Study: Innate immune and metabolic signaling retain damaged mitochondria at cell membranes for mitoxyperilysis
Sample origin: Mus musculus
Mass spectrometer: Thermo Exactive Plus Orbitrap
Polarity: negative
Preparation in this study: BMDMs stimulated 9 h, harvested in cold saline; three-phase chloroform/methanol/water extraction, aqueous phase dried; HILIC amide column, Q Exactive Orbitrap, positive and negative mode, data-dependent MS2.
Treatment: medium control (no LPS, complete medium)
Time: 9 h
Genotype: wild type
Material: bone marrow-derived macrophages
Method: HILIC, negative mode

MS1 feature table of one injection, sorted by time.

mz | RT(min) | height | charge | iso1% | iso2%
117.019 | 14.86 | 6.7e5 | - | - | -
145.051 | 14.86 | 2.5e5 | - | - | -
704.491 | 14.90 | 2.9e5 | - | - | -
852.386 | 14.94 | 8.2e5 | 1 | 50 | 76
824.404 | 14.94 | 5.8e5 | - | - | -
822.406 | 14.94 | 5.6e5 | - | - | -
587.574 | 14.94 | 3.8e5 | - | - | -
802.414 | 14.94 | 3.4e5 | - | - | -
92.918 | 14.94 | 3.0e5 | - | - | -
94.935 | 14.94 | 2.4e5 | - | - | -
94.915 | 14.94 | 2.0e5 | - | - | -
452.661 | 14.94 | 1.1e5 | - | - | -
800.417 | 14.98 | 8.5e5 | - | - | -
825.402 | 14.98 | 6.9e5 | 1 | 43 | 37
850.389 | 14.98 | 6.0e5 | - | - | -
186.887 | 14.98 | 2.4e5 | - | - | -
571.616 | 14.98 | 1.9e5 | - | - | -
216.833 | 14.98 | 1.8e5 | - | - | -
848.392 | 14.98 | 1.8e5 | - | - | -
547.362 | 14.98 | 6.0e4 | - | - | -
689.532 | 15.02 | 7.0e5 | - | - | -
747.489 | 15.02 | 6.7e5 | - | - | -
748.490 | 15.02 | 6.2e5 | - | - | -
739.461 | 15.02 | 6.2e5 | - | - | -
749.489 | 15.02 | 5.7e5 | - | - | -
572.616 | 15.02 | 4.5e5 | 1 | 49 | -
663.547 | 15.02 | 4.4e5 | 1 | 61 | -
568.580 | 15.02 | 4.2e5 | - | - | -
806.449 | 15.02 | 3.9e5 | 1 | 78 | 63
614.557 | 15.02 | 3.9e5 | - | - | -
657.556 | 15.02 | 3.5e5 | - | - | -
788.435 | 15.02 | 3.0e5 | - | - | -
604.588 | 15.02 | 2.9e5 | - | - | -
733.471 | 15.02 | 2.5e5 | - | - | -
882.363 | 15.02 | 2.5e5 | - | - | -
626.539 | 15.02 | 2.0e5 | - | - | -
90.993 | 15.02 | 1.3e5 | - | - | -
704.550 | 15.05 | 8.2e5 | - | - | -
690.530 | 15.05 | 7.0e5 | - | - | -
601.592 | 15.05 | 6.9e5 | - | - | -
630.574 | 15.05 | 6.7e5 | - | - | -
658.554 | 15.05 | 6.6e5 | - | - | -
632.570 | 15.05 | 6.4e5 | 1 | 66 | 54
691.529 | 15.05 | 6.1e5 | 1 | 55 | -
631.572 | 15.05 | 6.1e5 | - | - | -
746.491 | 15.05 | 6.0e5 | - | - | -
602.591 | 15.05 | 6.0e5 | - | - | -
758.515 | 15.05 | 5.8e5 | - | - | -
688.534 | 15.05 | 5.6e5 | - | - | -
876.430 | 15.05 | 4.6e5 | - | - | -
836.428 | 15.05 | 4.1e5 | 1 | 79 | -
835.427 | 15.05 | 4.0e5 | - | - | -
834.428 | 15.05 | 3.8e5 | - | - | -
804.451 | 15.05 | 3.4e5 | 1 | 70 | -
514.655 | 15.05 | 3.1e5 | - | - | -
687.535 | 15.05 | 2.9e5 | - | - | -
833.430 | 15.05 | 2.9e5 | - | - | -
866.405 | 15.05 | 2.7e5 | - | - | -
865.406 | 15.05 | 2.3e5 | - | - | -
276.789 | 15.05 | 2.3e5 | - | - | -
392.706 | 15.05 | 2.3e5 | - | - | -
698.558 | 15.09 | 7.9e5 | 1 | 48 | -
822.464 | 15.09 | 7.4e5 | - | - | -
674.572 | 15.09 | 7.0e5 | - | - | -
125.873 | 15.09 | 6.8e5 | - | - | -
643.594 | 15.09 | 5.3e5 | - | - | -
629.575 | 15.09 | 4.9e5 | - | - | -
127.870 | 15.09 | 4.6e5 | - | - | -
814.476 | 15.09 | 4.5e5 | - | - | -
638.601 | 15.09 | 4.1e5 | - | - | -
641.597 | 15.09 | 4.1e5 | - | - | -
648.586 | 15.09 | 3.4e5 | - | - | -
847.451 | 15.09 | 2.9e5 | - | - | -
706.546 | 15.09 | 2.8e5 | - | - | -
757.516 | 15.09 | 2.7e5 | - | - | -
848.449 | 15.09 | 2.6e5 | - | - | -
436.801 | 15.13 | 8.5e5 | - | - | -
230.980 | 15.13 | 7.9e5 | - | - | -
104.954 | 15.13 | 7.1e5 | - | - | -
178.925 | 15.13 | 5.8e5 | - | - | -
256.059 | 15.13 | 5.4e5 | - | - | -
146.983 | 15.13 | 5.4e5 | - | - | -
218.874 | 15.13 | 4.9e5 | - | - | -
207.934 | 15.13 | 4.2e5 | - | - | -
320.884 | 15.13 | 4.1e5 | - | - | -
183.890 | 15.13 | 3.2e5 | - | - | -
160.915 | 15.13 | 3.2e5 | - | - | -
188.884 | 15.13 | 2.0e5 | - | - | -
148.980 | 15.13 | 2.0e5 | - | - | -
290.934 | 15.16 | 7.9e5 | - | - | -
184.960 | 15.16 | 5.6e5 | - | - | -
260.023 | 15.16 | 2.1e5 | - | - | -
134.866 | 15.20 | 9.4e5 | - | - | -
171.028 | 15.20 | 9.3e5 | - | - | -
512.971 | 15.20 | 8.9e5 | - | - | -
136.863 | 15.20 | 8.6e5 | - | - | -
127.897 | 15.20 | 7.0e5 | - | - | -
594.976 | 15.20 | 6.1e5 | - | - | -
676.981 | 15.20 | 5.5e5 | - | - | -
324.006 | 15.20 | 4.1e5 | - | - | -
374.934 | 15.20 | 3.8e5 | - | - | -
406.009 | 15.20 | 1.8e5 | - | - | -
558.060 | 15.24 | 8.4e5 | 1 | 24 | -
217.030 | 15.24 | 8.0e5 | - | - | -
304.034 | 15.24 | 7.1e5 | - | - | -
312.050 | 15.24 | 6.8e5 | - | - | -
842.983 | 15.24 | 5.5e5 | - | - | -
71.013 | 15.24 | 4.9e5 | - | - | -
153.017 | 15.24 | 4.7e5 | - | - | -
456.937 | 15.24 | 4.4e5 | - | - | -
760.978 | 15.24 | 3.4e5 | - | - | -
884.982 | 15.24 | 3.1e5 | - | - | -
397.985 | 15.24 | 2.8e5 | - | - | -
316.979 | 15.24 | 2.5e5 | - | - | -
572.010 | 15.24 | 2.1e5 | - | - | -
452.012 | 15.24 | 1.9e5 | - | - | -
116.935 | 15.24 | 1.8e5 | - | - | -
840.989 | 15.24 | 1.8e5 | - | - | -
179.056 | 15.27 | 7.3e5 | - | - | -
234.976 | 15.27 | 6.9e5 | - | - | -
896.006 | 15.27 | 6.2e5 | 2 | 65 | -
642.992 | 15.27 | 5.3e5 | - | - | -
640.064 | 15.27 | 4.9e5 | - | - | -
476.989 | 15.27 | 4.1e5 | - | - | -
570.015 | 15.27 | 4.1e5 | - | - | -
477.987 | 15.27 | 3.9e5 | - | - | -
722.068 | 15.27 | 3.8e5 | - | - | -
499.039 | 15.27 | 3.6e5 | - | - | -
113.024 | 15.27 | 3.4e5 | - | - | -
804.072 | 15.27 | 3.3e5 | - | - | -
724.996 | 15.27 | 3.1e5 | - | - | -
417.037 | 15.27 | 3.0e5 | - | - | -
855.506 | 15.27 | 3.0e5 | - | - | -
514.969 | 15.27 | 2.6e5 | - | - | -
141.000 | 15.27 | 2.2e5 | - | - | -
131.035 | 15.27 | 1.8e5 | - | - | -
212.835 | 15.27 | 1.5e5 | - | - | -
66.916 | 15.27 | 6.4e4 | - | - | -
211.061 | 15.27 | 6.1e4 | - | - | -
867.026 | 15.31 | 9.0e5 | - | - | -
91.633 | 15.31 | 5.0e5 | - | - | -
814.001 | 15.31 | 4.7e5 | 2 | 67 | -
249.978 | 15.31 | 3.5e5 | - | - | -
130.087 | 15.31 | 3.2e5 | - | - | -
140.999 | 15.31 | 3.2e5 | - | - | -
398.981 | 15.31 | 3.0e5 | - | - | -
121.030 | 15.31 | 2.8e5 | - | - | -
856.506 | 15.31 | 2.7e5 | - | - | -
114.936 | 15.31 | 2.7e5 | - | - | -
562.989 | 15.31 | 2.4e5 | - | - | -
115.040 | 15.31 | 2.4e5 | - | - | -
212.090 | 15.31 | 2.2e5 | - | - | -
731.998 | 15.31 | 2.0e5 | - | - | -
140.009 | 15.31 | 1.8e5 | - | - | -
652.019 | 15.31 | 1.5e5 | - | - | -
80.925 | 15.31 | 8.3e4 | - | - | -
143.991 | 15.35 | 4.3e5 | - | - | -
101.024 | 15.35 | 3.7e5 | - | - | -
231.135 | 15.35 | 1.9e5 | - | - | -
616.021 | 15.35 | 1.5e5 | - | - | -
144.025 | 15.35 | 1.4e5 | - | - | -
826.023 | 15.39 | 6.7e5 | 2 | 52 | -
482.980 | 15.39 | 3.0e5 | - | - | -
858.006 | 15.39 | 2.6e5 | - | - | -
124.002 | 15.39 | 2.3e5 | - | - | -
185.112 | 15.39 | 1.9e5 | - | - | -
97.027 | 15.39 | 1.7e5 | - | - | -
304.882 | 15.39 | 6.2e4 | - | - | -
785.022 | 15.43 | 4.8e5 | 2 | 66 | -
867.529 | 15.43 | 4.8e5 | 2 | 99 | -
865.033 | 15.43 | 3.5e5 | - | - | -
134.047 | 15.43 | 2.4e5 | - | - | -
554.007 | 15.43 | 2.0e5 | - | - | -
612.994 | 15.43 | 2.0e5 | - | - | -
694.998 | 15.43 | 1.9e5 | - | - | -
882.056 | 15.43 | 1.8e5 | - | - | -
63.169 | 15.43 | 5.2e4 | - | - | -
838.048 | 15.46 | 9.7e5 | 2 | 59 | -
783.029 | 15.46 | 7.9e5 | - | - | -
879.551 | 15.46 | 7.6e5 | - | - | -
718.048 | 15.46 | 5.4e5 | - | - | -
141.034 | 15.46 | 4.5e5 | - | - | -
756.044 | 15.46 | 2.9e5 | - | - | -
62.186 | 15.46 | 2.6e5 | - | - | -
65.084 | 15.46 | 1.7e5 | - | - | -
387.227 | 15.46 | 8.5e4 | - | - | -
149.061 | 15.46 | 7.6e4 | - | - | -
456.017 | 15.50 | 3.9e5 | - | - | -
141.062 | 15.50 | 2.8e5 | - | - | -
135.030 | 15.50 | 2.6e5 | - | - | -
744.019 | 15.50 | 2.3e5 | - | - | -
143.108 | 15.50 | 2.3e5 | - | - | -
472.004 | 15.50 | 1.8e5 | - | - | -
691.190 | 15.50 | 1.6e5 | - | - | -
85.595 | 15.50 | 8.3e4 | - | - | -
294.029 | 15.50 | 8.0e4 | - | - | -
305.163 | 15.50 | 6.8e4 | - | - | -
502.042 | 15.54 | 5.0e5 | - | - | -
420.040 | 15.54 | 5.0e5 | - | - | -
91.633 | 15.54 | 5.0e5 | - | - | -
538.042 | 15.54 | 4.2e5 | - | - | -
292.034 | 15.54 | 3.4e5 | - | - | -
748.054 | 15.54 | 2.7e5 | - | - | -
255.233 | 15.54 | 2.4e5 | - | - | -
401.042 | 15.54 | 2.3e5 | - | - | -
171.139 | 15.54 | 1.1e5 | - | - | -
117.019 | 15.54 | 9.9e4 | - | - | -
171.103 | 15.54 | 7.7e4 | - | - | -
141.064 | 15.54 | 5.9e4 | - | - | -
255.132 | 15.58 | 9.1e5 | - | - | -
176.027 | 15.58 | 6.1e5 | - | - | -
584.046 | 15.58 | 4.8e5 | - | - | -
217.119 | 15.58 | 4.7e5 | - | - | -
590.082 | 15.58 | 4.4e5 | - | - | -
508.078 | 15.58 | 4.2e5 | - | - | -
221.093 | 15.58 | 4.0e5 | - | - | -
666.050 | 15.58 | 3.5e5 | - | - | -
419.139 | 15.58 | 2.6e5 | - | - | -
337.136 | 15.58 | 2.1e5 | - | - | -
340.033 | 15.58 | 2.0e5 | - | - | -
694.069 | 15.61 | 9.2e5 | 1 | 28 | -
426.076 | 15.61 | 9.1e5 | - | - | -
202.049 | 15.61 | 9.1e5 | - | - | -
755.090 | 15.61 | 8.0e5 | - | - | -
776.073 | 15.61 | 7.6e5 | - | - | -
858.077 | 15.61 | 5.0e5 | - | - | -
338.036 | 15.61 | 4.0e5 | - | - | -
182.074 | 15.61 | 3.1e5 | - | - | -
754.092 | 15.61 | 2.6e5 | - | - | -
233.155 | 15.61 | 1.9e5 | - | - | -
413.086 | 15.61 | 9.3e4 | - | - | -
456.040 | 15.61 | 8.9e4 | - | - | -
125.004 | 15.65 | 8.5e5 | - | - | -
837.095 | 15.65 | 6.1e5 | - | - | -
191.995 | 15.65 | 5.5e5 | - | - | -
837.995 | 15.65 | 5.4e5 | - | - | -
345.071 | 15.65 | 5.1e5 | - | - | -
757.988 | 15.65 | 5.0e5 | - | - | -
602.011 | 15.65 | 4.8e5 | - | - | -
511.974 | 15.65 | 4.5e5 | - | - | -
429.972 | 15.65 | 4.1e5 | - | - | -
593.979 | 15.65 | 3.9e5 | - | - | -
438.004 | 15.65 | 3.6e5 | - | - | -
672.086 | 15.65 | 3.3e5 | - | - | -
238.025 | 15.65 | 3.0e5 | - | - | -
208.985 | 15.65 | 2.9e5 | - | - | -
347.969 | 15.65 | 2.9e5 | - | - | -
163.040 | 15.65 | 2.7e5 | - | - | -
101.061 | 15.65 | 2.3e5 | - | - | -
836.096 | 15.65 | 2.2e5 | - | - | -
184.059 | 15.65 | 2.1e5 | - | - | -
319.039 | 15.65 | 9.4e4 | - | - | -
129.092 | 15.65 | 8.9e4 | - | - | -
217.048 | 15.69 | 9.7e5 | - | - | -
163.061 | 15.69 | 8.0e5 | - | - | -
61.018 | 15.69 | 7.1e5 | - | - | -
140.999 | 15.69 | 4.5e5 | - | - | -
207.010 | 15.69 | 3.9e5 | - | - | -
61.988 | 15.69 | 3.3e5 | - | - | -
356.028 | 15.69 | 1.6e5 | - | - | -
386.946 | 15.69 | 7.5e4 | - | - | -
225.994 | 15.69 | 6.1e4 | - | - | -
245.043 | 15.73 | 6.4e5 | - | - | -
777.077 | 15.73 | 1.6e5 | - | - | -
140.983 | 15.73 | 9.0e4 | - | - | -
770.084 | 15.76 | 7.1e5 | 1 | 35 | -
296.135 | 15.76 | 5.7e5 | - | - | -
341.197 | 15.76 | 4.8e5 | - | - | -
82.003 | 15.76 | 4.1e5 | - | - | -
140.973 | 15.76 | 2.9e5 | - | - | -
756.545 | 15.76 | 1.8e5 | - | - | -
390.001 | 15.76 | 1.6e5 | - | - | -
140.009 | 15.76 | 1.6e5 | - | - | -
688.080 | 15.80 | 9.5e5 | 1 | 19 | -
278.062 | 15.80 | 6.4e5 | - | - | -
852.089 | 15.80 | 5.9e5 | - | - | -
144.025 | 15.80 | 1.7e5 | - | - | -
141.037 | 15.80 | 9.9e4 | - | - | -
119.973 | 15.80 | 7.8e4 | - | - | -
201.038 | 15.84 | 6.4e5 | - | - | -
359.119 | 15.84 | 5.9e5 | - | - | -
73.029 | 15.84 | 5.2e5 | - | - | -
114.028 | 15.84 | 4.4e5 | - | - | -
162.049 | 15.84 | 3.5e5 | - | - | -
72.017 | 15.84 | 3.2e5 | - | - | -
141.000 | 15.84 | 2.9e5 | - | - | -
102.028 | 15.84 | 2.3e5 | - | - | -
87.045 | 15.84 | 2.1e5 | - | - | -
141.040 | 15.84 | 1.6e5 | - | - | -
91.632 | 15.88 | 4.5e5 | - | - | -
141.061 | 15.88 | 3.8e5 | - | - | -
785.021 | 15.88 | 3.3e5 | - | - | -
72.993 | 15.88 | 2.0e5 | - | - | -
283.264 | 15.88 | 1.8e5 | - | - | -
225.027 | 15.88 | 1.6e5 | - | - | -
141.051 | 15.88 | 1.6e5 | - | - | -
262.063 | 15.88 | 1.5e5 | - | - | -
784.033 | 15.88 | 1.4e5 | - | - | -
99.045 | 15.88 | 8.4e4 | - | - | -
187.109 | 15.92 | 8.9e5 | - | - | -
879.551 | 15.92 | 8.5e5 | - | - | -
554.041 | 15.92 | 7.3e5 | - | - | -
865.033 | 15.92 | 3.5e5 | - | - | -
387.105 | 15.92 | 1.6e5 | - | - | -
691.190 | 15.92 | 1.5e5 | - | - | -
80.925 | 15.92 | 8.6e4 | - | - | -
305.163 | 15.92 | 6.2e4 | - | - | -
269.112 | 15.95 | 4.2e5 | - | - | -
565.048 | 15.95 | 1.8e5 | - | - | -
729.057 | 15.95 | 9.2e4 | - | - | -
141.063 | 15.95 | 8.0e4 | - | - | -
218.033 | 15.95 | 6.1e4 | - | - | -
367.061 | 15.99 | 6.2e5 | - | - | -
82.003 | 15.99 | 3.8e5 | - | - | -
317.023 | 15.99 | 3.3e5 | - | - | -
499.039 | 15.99 | 2.6e5 | - | - | -
174.041 | 15.99 | 2.6e5 | - | - | -
800.053 | 15.99 | 2.5e5 | - | - | -
898.070 | 15.99 | 2.5e5 | - | - | -
263.012 | 15.99 | 2.3e5 | - | - | -
140.983 | 15.99 | 1.6e5 | - | - | -
140.993 | 15.99 | 1.6e5 | - | - | -
141.051 | 15.99 | 1.6e5 | - | - | -
269.088 | 15.99 | 8.0e4 | - | - | -
183.027 | 15.99 | 7.5e4 | - | - | -
141.053 | 15.99 | 6.8e4 | - | - | -
835.084 | 16.03 | 9.8e5 | 1 | 21 | -
671.076 | 16.03 | 9.4e5 | 1 | 22 | -
95.014 | 16.03 | 7.5e5 | - | - | -
399.026 | 16.03 | 5.9e5 | - | - | -
235.020 | 16.03 | 4.8e5 | - | - | -
403.083 | 16.03 | 4.5e5 | - | - | -
140.999 | 16.03 | 4.3e5 | - | - | -
589.072 | 16.03 | 4.1e5 | - | - | -
83.014 | 16.03 | 4.0e5 | - | - | -
99.006 | 16.03 | 4.0e5 | - | - | -
345.015 | 16.03 | 3.9e5 | - | - | -
125.024 | 16.03 | 3.8e5 | - | - | -
509.021 | 16.03 | 3.7e5 | - | - | -
563.033 | 16.03 | 3.2e5 | - | - | -
243.049 | 16.03 | 3.1e5 | - | - | -
481.029 | 16.03 | 2.9e5 | - | - | -
645.036 | 16.03 | 2.5e5 | - | - | -
839.051 | 16.03 | 2.5e5 | - | - | -
427.018 | 16.03 | 2.3e5 | - | - | -
181.010 | 16.03 | 2.0e5 | - | - | -
611.056 | 16.03 | 1.8e5 | - | - | -
577.551 | 16.03 | 8.8e4 | - | - | -
529.050 | 16.03 | 8.3e4 | - | - | -
727.040 | 16.03 | 8.3e4 | - | - | -
656.997 | 16.03 | 6.5e4 | - | - | -
66.916 | 16.03 | 6.5e4 | - | - | -
115.040 | 16.06 | 2.5e5 | - | - | -
141.041 | 16.06 | 9.1e4 | - | - | -
157.123 | 16.10 | 3.4e5 | - | - | -
215.010 | 16.10 | 1.5e5 | - | - | -
72.321 | 16.10 | 1.2e5 | - | - | -
838.549 | 16.14 | 6.5e5 | - | - | -
480.984 | 16.14 | 5.3e5 | - | - | -
141.035 | 16.14 | 4.4e5 | - | - | -
797.546 | 16.14 | 3.5e5 | - | - | -
756.044 | 16.14 | 2.1e5 | - | - | -
482.980 | 16.14 | 2.0e5 | - | - | -
827.023 | 16.14 | 1.7e5 | - | - | -
65.084 | 16.14 | 1.0e5 | - | - | -
134.047 | 16.14 | 9.2e4 | - | - | -
787.072 | 16.21 | 7.5e5 | - | - | -
895.123 | 16.21 | 5.3e5 | - | - | -
543.055 | 16.21 | 5.2e5 | - | - | -
625.061 | 16.21 | 4.3e5 | - | - | -
869.076 | 16.21 | 3.2e5 | - | - | -
387.082 | 16.25 | 8.9e5 | - | - | -
322.069 | 16.25 | 7.4e5 | - | - | -
302.079 | 16.25 | 4.2e5 | - | - | -
306.074 | 16.25 | 2.7e5 | - | - | -
379.050 | 16.29 | 8.4e5 | - | - | -
136.007 | 16.29 | 7.6e5 | - | - | -
81.953 | 16.29 | 4.8e5 | - | - | -
259.073 | 16.29 | 3.1e5 | - | - | -
217.119 | 16.36 | 2.5e5 | - | - | -
143.108 | 16.36 | 2.5e5 | - | - | -
253.086 | 16.40 | 4.7e5 | - | - | -
155.033 | 16.40 | 2.6e5 | - | - | -
72.321 | 16.40 | 1.4e5 | - | - | -
855.005 | 16.44 | 6.9e5 | 1 | 37 | -
390.033 | 16.44 | 6.4e5 | - | - | -
692.000 | 16.44 | 6.2e5 | - | - | -
141.000 | 16.44 | 5.5e5 | - | - | -
839.051 | 16.44 | 3.7e5 | - | - | -
800.053 | 16.44 | 3.3e5 | - | - | -
140.973 | 16.44 | 3.2e5 | - | - | -
882.057 | 16.44 | 1.9e5 | - | - | -
209.004 | 16.48 | 8.8e5 | - | - | -
554.040 | 16.48 | 7.3e5 | - | - | -
636.045 | 16.48 | 7.3e5 | - | - | -
173.093 | 16.48 | 5.3e5 | - | - | -
479.988 | 16.48 | 3.7e5 | - | - | -
826.022 | 16.48 | 3.2e5 | 1 | 56 | -
476.989 | 16.48 | 2.1e5 | - | - | -
316.979 | 16.48 | 2.0e5 | - | - | -
